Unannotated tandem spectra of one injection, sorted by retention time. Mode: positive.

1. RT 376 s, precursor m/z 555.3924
93.0125=4 101.0028=5 120.0813=4 159.0635=4 172.1065=5 175.0054=5 187.0473=5 269.1964=5 270.1827=20 270.2193=5 271.1823=6 272.2000=55 273.1980=10 284.2000=100 285.2056=14 288.1967=5 351.7921=4 409.1844=4 496.2408=6

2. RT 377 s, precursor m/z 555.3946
82.9644=16 130.9991=11 159.0689=9 215.1404=9 222.2127=8 251.0469=8 261.1369=12 268.9717=11 270.1880=70 271.1833=9 271.9433=9 272.1564=12 272.1992=92 273.2002=14 284.0901=13 284.2016=100 284.2758=11 285.2035=75 286.1747=8 286.2056=8 286.2385=16 288.1948=30 288.2347=10 290.2041=10 305.1665=11 313.1352=13 324.2313=9 357.1368=12 381.3043=8 409.1648=11 412.0247=11 412.9896=9 437.1951=8 475.0925=8 540.1890=10 540.3368=8

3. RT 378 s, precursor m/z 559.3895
111.9045=8 117.0986=6 149.1305=7 159.0614=6 172.0782=8 176.0646=7 215.1872=7 215.8672=5 249.2614=8 252.0718=9 270.1871=32 270.2229=9 271.1836=8 272.2005=93 273.2056=13 274.2101=6 285.2070=6 288.1948=100 288.2534=8 289.1996=28 290.2086=7 292.1633=9 293.9478=6 294.1762=6 295.1897=7 296.9717=5 389.2800=6 393.1015=6 429.0185=9 431.2407=9 436.1130=6 452.2037=5 481.2654=5 488.1802=5 496.2242=5 517.1550=6

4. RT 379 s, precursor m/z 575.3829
161.0304=12 201.0712=10 272.2059=22 277.8496=7 285.2106=11 286.1715=12 288.0780=6 288.1421=8 288.1958=100 288.2332=11 289.1999=17 290.2031=12 308.1814=8 314.2762=7 362.6732=12 366.0654=12 370.8885=10 376.2096=8 388.8134=9 400.2675=13 415.2350=5 435.1960=8 453.1722=8 463.1754=12 484.2310=7 488.1407=14 496.9064=7 500.2486=7 504.9993=7 518.2903=6 519.3860=6

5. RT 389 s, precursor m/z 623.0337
73.9343=15 99.9986=15 188.0361=15 188.9585=14 193.9672=17 235.0706=14 245.9463=16 258.8937=17 268.1221=18 273.1023=14 290.0003=22 319.0130=16 319.1017=15 327.9724=22 349.9628=20 351.9570=15 366.7584=19 368.6528=17 372.9514=16 388.9706=15 393.9689=30 415.9731=20 416.9548=14 455.9957=28 458.9077=18 475.9918=15 477.9896=31 478.8618=19 488.0051=18 497.0222=17 523.2173=18 540.0064=82 558.0167=36 558.0620=27 621.1978=14 623.0319=100

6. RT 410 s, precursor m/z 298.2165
93.0127=5 93.0683=7 103.0571=6 104.8773=6 120.0489=6 130.0660=7 158.0603=11 159.0313=7 159.0673=100 160.0431=6 160.0728=15 161.0481=6 168.0782=7 172.0777=49 173.0797=10 173.1437=6 175.0651=7 177.0474=7 182.9113=7 183.0682=15 184.0754=42 185.0803=9 194.0999=6 196.0776=16 197.0834=7 198.0898=11 209.0948=8 210.0907=20 211.1006=7 212.0989=6 225.1055=6 225.1443=6 254.2909=5 282.2907=7 296.2044=17 298.2168=17

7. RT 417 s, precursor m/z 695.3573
126.1397=11 133.1052=17 177.1077=13 184.0796=14 185.0762=12 233.1150=12 251.0468=16 252.0525=10 260.1643=13 278.9869=9 319.2358=9 342.2094=12 353.9170=9 381.2497=10 383.2283=12 426.0668=8 459.0130=8 467.7035=9 476.3235=13 482.9582=11 487.2137=13 500.0879=9 523.3341=12 525.2213=100 526.2278=28 535.1047=8 551.4966=16 552.4955=8 554.5123=10 573.4751=12 575.2711=12 607.4234=13 639.0421=9 658.1118=11 673.1227=13 695.3636=25

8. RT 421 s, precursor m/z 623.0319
80.0535=39 121.0657=32 164.9561=32 171.9553=36 208.9688=27 243.9483=28 250.9333=29 290.0032=30 290.9490=31 292.9155=27 312.9981=26 313.2369=37 337.0513=38 363.1156=27 387.7198=31 393.9723=28 403.1952=28 413.9751=65 415.9685=56 434.9879=29 437.9573=30 452.1690=30 455.9851=40 457.9785=30 475.9928=30 477.9910=99 494.0073=28 516.4401=27 538.0284=31 540.0065=57 558.0169=95 584.6873=43 588.9006=34 620.3120=30 620.3862=28 623.0287=100

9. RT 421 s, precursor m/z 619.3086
103.9873=18 149.0113=19 154.1278=20 171.1326=19 226.9819=21 235.1675=27 242.1939=19 244.1654=19 257.0921=19 287.1571=19 288.0201=30 289.9327=19 290.9185=27 319.2393=22 319.2783=22 323.2135=18 329.1930=25 331.9615=19 349.2615=18 361.6889=20 375.9548=22 380.1752=27 413.9741=18 421.2753=18 445.2550=18 455.7393=19 456.0000=34 462.8538=28 475.9970=35 477.9881=23 512.8685=19 540.0083=100 541.0031=25 558.0215=44 617.4537=22 619.3052=76

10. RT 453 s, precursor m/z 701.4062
184.0728=100 185.0733=5 211.1267=5 239.1603=5 315.1035=23 409.2912=14 503.2478=7 531.2798=6 555.3464=13 556.3514=6 563.4968=4 701.4064=68

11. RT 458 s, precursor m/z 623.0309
182.1617=26 193.0846=18 230.1828=17 244.1252=18 264.0456=18 272.1924=24 274.9312=17 283.2865=18 288.9386=18 291.9436=20 319.2208=62 321.2469=19 323.2477=17 331.9736=23 350.3064=18 357.1480=18 393.9694=22 394.0002=21 413.9798=20 415.9735=43 439.4168=18 444.3539=20 469.0200=24 470.5754=18 475.9971=31 477.9900=30 489.3354=18 510.2905=19 540.0098=96 558.0242=34 587.3102=20 602.0102=18 619.2237=18 619.4432=43 620.4333=25 623.0319=100

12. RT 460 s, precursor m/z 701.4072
133.0900=4 184.0740=100 185.0762=6 315.1016=11 409.2901=14 410.2906=5 503.2487=6 555.3539=4 701.4058=25

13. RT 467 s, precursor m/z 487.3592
80.9507=16 145.0107=12 181.0956=12 184.0690=16 191.1890=7 211.1183=9 223.1620=12 247.2598=12 279.1233=11 311.1545=7 325.1341=10 334.0767=8 351.2113=11 356.3073=13 372.1681=8 379.2964=13 413.1796=8 427.1921=10 437.5087=7 487.3588=100

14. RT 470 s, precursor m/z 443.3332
78.8716=11 93.0720=6 102.0932=12 116.8834=4 149.0089=4 168.0830=8 199.9168=9 203.0516=8 231.9413=6 238.9535=7 242.2775=8 245.0484=7 277.1438=8 283.2693=7 285.2739=10 299.1642=5 310.1767=5 314.9456=7 323.2189=6 328.2740=4 334.1599=6 340.3203=11 341.3260=7 342.3160=8 384.3727=9 422.3859=7 425.3612=6 437.9116=5 441.3084=5 443.3368=100

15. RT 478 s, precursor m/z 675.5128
83.0858=12 88.1172=6 95.0908=11 133.0869=7 149.0989=6 155.0134=9 167.9801=6 174.0551=11 184.0750=16 184.9303=10 191.1313=10 200.0013=6 205.1249=8 246.2356=8 263.1549=6 264.2621=6 267.1427=11 316.7831=7 319.2251=9 321.2399=100 322.2423=17 337.2123=11 338.8679=7 343.2254=6 349.2842=6 377.2661=71 377.3202=6 378.2723=12 379.2742=10 392.3134=16 393.3102=7 484.8607=8 485.2942=6 577.5050=9 601.0175=7 641.3865=6

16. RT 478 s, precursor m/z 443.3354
105.0666=12 134.9302=7 139.0013=9 146.9729=9 148.0642=15 149.0188=8 153.0299=7 166.0329=11 170.0527=8 170.0787=11 178.0376=11 184.0825=13 184.9520=12 192.9163=13 196.1128=16 217.1921=7 229.0744=6 231.8750=10 244.1657=9 283.2599=11 284.2679=22 297.1429=10 308.9389=7 335.1640=10 377.2589=13 384.2523=16 385.2701=9 392.0772=7 422.3415=10 423.3347=10 440.4199=15 441.3799=6 443.3346=100

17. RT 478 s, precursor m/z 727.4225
91.0333=11 98.0955=11 138.1378=15 164.9282=10 184.0733=31 199.1617=15 204.0643=14 239.1566=11 249.0698=14 249.1389=11 256.1403=14 259.1652=13 280.2702=15 299.1955=11 327.3709=11 328.2671=12 335.1057=13 343.7670=13 370.2416=13 371.3287=12 375.1650=13 376.6954=13 377.2661=100 401.2715=17 435.3103=37 436.3146=14 520.5099=11 530.5534=12 531.2679=13 542.4930=40 589.5150=28 603.4865=12 667.4826=14 685.4352=13 725.5500=16 727.4202=29

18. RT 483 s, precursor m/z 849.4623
87.0420=21 111.0461=12 142.9474=11 184.0711=46 200.9499=11 204.1353=11 260.1614=8 275.9739=9 301.2138=9 313.3711=11 353.1138=10 361.1112=16 366.1451=8 373.2119=12 377.2632=100 377.2997=22 377.8344=8 378.2661=16 379.2733=17 426.2805=9 433.1207=9 453.1889=14 455.1842=9 491.1491=20 496.3214=10 500.2306=10 512.9232=12 569.4744=14 575.5387=8 576.4929=10 591.5431=10 660.6085=9 662.6317=11 704.6868=10 776.4394=9 807.9824=22

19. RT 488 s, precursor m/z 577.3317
104.9906=12 137.0793=10 137.1282=12 149.0190=14 162.0462=9 184.0809=10 194.1499=8 215.0999=9 216.1098=8 233.1124=16 241.1499=10 243.1358=7 252.2772=12 261.1449=7 264.2722=8 275.1163=6 334.8515=8 355.2353=8 379.1718=100 379.2542=8 380.1725=26 381.1721=15 392.1603=8 407.2015=34 408.2152=16 408.4138=8 409.2100=7 418.3154=7 421.2029=6 439.4697=10 440.4078=6 511.2279=7 519.2670=7 557.0909=6 575.4208=20 577.3327=13

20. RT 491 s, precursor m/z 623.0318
125.9923=20 156.9571=19 225.9977=19 261.0724=19 269.9329=31 289.9428=30 290.9456=18 311.1541=22 330.0241=21 331.9616=19 331.9977=28 336.9528=18 337.2740=17 351.9587=18 352.9458=22 364.0100=17 377.2661=19 378.2397=17 393.9688=17 394.9869=26 395.9554=17 413.9783=17 415.9674=22 439.4186=17 451.0706=18 455.9862=25 458.2040=22 475.9865=37 477.9954=57 540.0008=100 558.0208=52 562.5218=17 582.1953=19 604.4188=22 620.3912=18 623.0331=75

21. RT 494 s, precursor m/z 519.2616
136.0640=10 159.9877=7 239.0890=5 251.0456=15 285.1836=10 307.1063=17 308.1045=7 318.3560=12 347.1847=5 360.3335=8 363.1737=8 369.1753=10 391.3298=6 396.3081=7 419.2588=9 425.3946=6 470.3429=4 473.3785=8 489.4062=7 500.2795=4 501.8280=10 502.2422=5 515.3572=4 517.3583=7 519.2611=100

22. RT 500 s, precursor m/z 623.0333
117.0406=75 133.0825=33 137.0049=32 202.9983=29 205.0369=32 219.0155=29 229.9872=32 243.1203=35 243.1575=37 248.9164=60 259.0215=35 264.2819=28 282.3109=29 289.9368=29 290.9226=30 295.1353=53 301.2108=30 331.9514=43 334.6878=27 343.3032=30 349.9723=38 354.9544=32 393.9675=64 395.9644=27 411.9850=37 415.9688=46 427.2625=29 433.2329=28 455.9908=55 475.9949=51 477.9898=27 540.0085=88 542.0256=28 558.0157=100 619.3535=33 623.0336=65

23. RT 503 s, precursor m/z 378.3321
74.0281=8 95.0848=10 107.0830=13 131.0012=8 135.0017=11 136.1217=11 146.0631=12 159.0674=9 172.0743=100 173.0833=24 177.2107=19 184.0768=12 186.0888=23 200.1066=11 212.1011=9 213.1010=9 214.1150=9 228.1393=10 235.9972=9 240.1440=8 242.1442=11 256.1748=19 259.0687=12 270.1922=12 282.1786=9 284.1869=12 293.7120=6 296.2008=8 297.1937=9 324.2451=8

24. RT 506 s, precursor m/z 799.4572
97.1075=8 115.0723=7 138.9085=8 140.9012=7 142.9473=8 184.0714=31 262.2590=8 264.2716=8 265.2776=9 287.1268=9 287.9898=10 334.0982=11 345.2277=7 353.2649=100 354.2699=14 355.3057=7 386.3394=8 391.2860=7 397.2738=8 444.2657=7 446.3274=9 458.2934=9 467.1447=8 467.3294=8 538.4020=7 572.4757=8 578.4077=7 601.6560=8 608.4819=8 618.5212=8 620.6092=6 629.5400=8 761.5826=8 795.6096=6 796.5350=6 797.6462=8

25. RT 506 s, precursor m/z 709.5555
125.1014=6 145.0296=5 171.0702=5 184.0747=14 185.0802=4 211.0921=5 245.1075=4 313.2827=4 314.2687=4 349.2653=4 353.2655=100 354.2704=40 355.2675=5 378.2968=5 378.3329=19 379.2812=92 379.3645=5 380.2815=31 381.2881=14 566.5081=4 666.5065=5 707.5196=5

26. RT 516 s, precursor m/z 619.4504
108.0881=44 111.1194=37 117.0942=21 141.0690=23 164.9436=29 175.0952=27 187.1047=32 204.8944=26 233.0752=23 242.2836=25 252.2643=26 258.2476=24 262.1820=21 263.0905=22 265.2520=29 267.1330=24 287.0565=25 291.2173=27 293.2086=25 338.1731=26 353.2595=29 374.2072=25 379.2832=62 412.0974=23 413.2039=23 492.3128=24 537.9692=25 540.0058=100 558.0244=22 574.1756=22 605.2360=43 616.5901=21 617.3310=22 617.4212=46 617.4644=26 617.5310=25

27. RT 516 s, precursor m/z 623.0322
165.0253=21 173.0861=16 181.0555=18 202.9584=17 204.9797=21 217.0398=18 264.2701=26 266.1917=16 269.0275=19 282.2945=16 289.9432=24 291.1122=17 311.9405=18 314.9425=17 334.9493=18 339.3548=16 341.0717=21 351.9568=17 354.9615=19 372.8472=19 379.1841=17 393.9695=21 413.9774=21 415.9683=17 418.4532=17 455.9773=15 477.9874=25 485.3818=17 491.2460=16 540.0056=57 541.0093=27 558.0110=24 619.4566=17 621.2710=18 621.4545=20 623.0286=100

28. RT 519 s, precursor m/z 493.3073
96.0799=9 107.0851=9 112.9561=4 113.1294=11 135.1148=8 140.0766=8 145.0153=9 173.1931=7 183.0588=11 184.0957=8 197.0658=6 198.9735=8 211.1469=7 213.0656=100 214.0669=18 215.0732=7 234.0622=6 263.2353=8 317.1720=5 326.7990=5 334.2653=4 339.1750=6 341.2870=7 347.2472=8 360.3217=8 363.1724=8 365.2096=9 367.8087=6 370.1571=7 379.2688=6 400.8437=4 405.3095=8 407.0682=5 410.2146=8 413.9957=7 438.1653=8

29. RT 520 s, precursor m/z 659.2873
159.1213=8 160.1335=10 184.0689=12 199.1447=9 220.2140=9 237.2298=15 251.0500=9 260.1612=8 267.1133=9 282.2870=9 302.1562=10 308.1461=8 337.0332=10 380.2762=9 391.1604=17 393.1135=8 395.0859=16 429.2321=11 437.8577=9 454.4293=9 467.2221=9 469.1276=9 493.0493=9 495.2719=9 526.1893=11 526.2578=10 527.1884=13 551.3328=22 583.2581=10 605.9302=11 607.3838=10 614.6516=8 638.2987=11 639.3071=9 648.6255=8 659.2872=100

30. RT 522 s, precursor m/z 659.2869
166.0278=11 184.0737=10 187.0829=8 223.1620=9 229.1466=9 260.1773=8 266.1656=9 266.8731=11 282.2771=8 286.1982=11 328.2923=10 329.1536=15 333.9895=7 338.1730=11 341.1367=7 341.3203=6 350.2693=7 360.2692=14 361.2547=7 378.2749=9 379.2847=7 391.1566=9 447.3131=11 452.7403=9 454.0313=9 514.8698=12 521.4521=15 529.2354=11 551.3295=11 582.0952=12 607.3993=8 637.8973=8 639.2874=10 640.3044=9 657.3934=7 659.2849=100

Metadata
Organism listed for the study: Homo sapiens
Mass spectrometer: maXis
Study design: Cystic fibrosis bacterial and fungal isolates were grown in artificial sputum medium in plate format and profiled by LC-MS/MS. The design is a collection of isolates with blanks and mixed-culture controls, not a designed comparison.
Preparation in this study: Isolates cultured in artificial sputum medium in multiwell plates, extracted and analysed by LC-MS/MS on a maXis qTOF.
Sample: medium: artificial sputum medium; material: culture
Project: CF Strains ASM Media
Keywords: Cystic Fibrosis, isolates, pathogen
Accession: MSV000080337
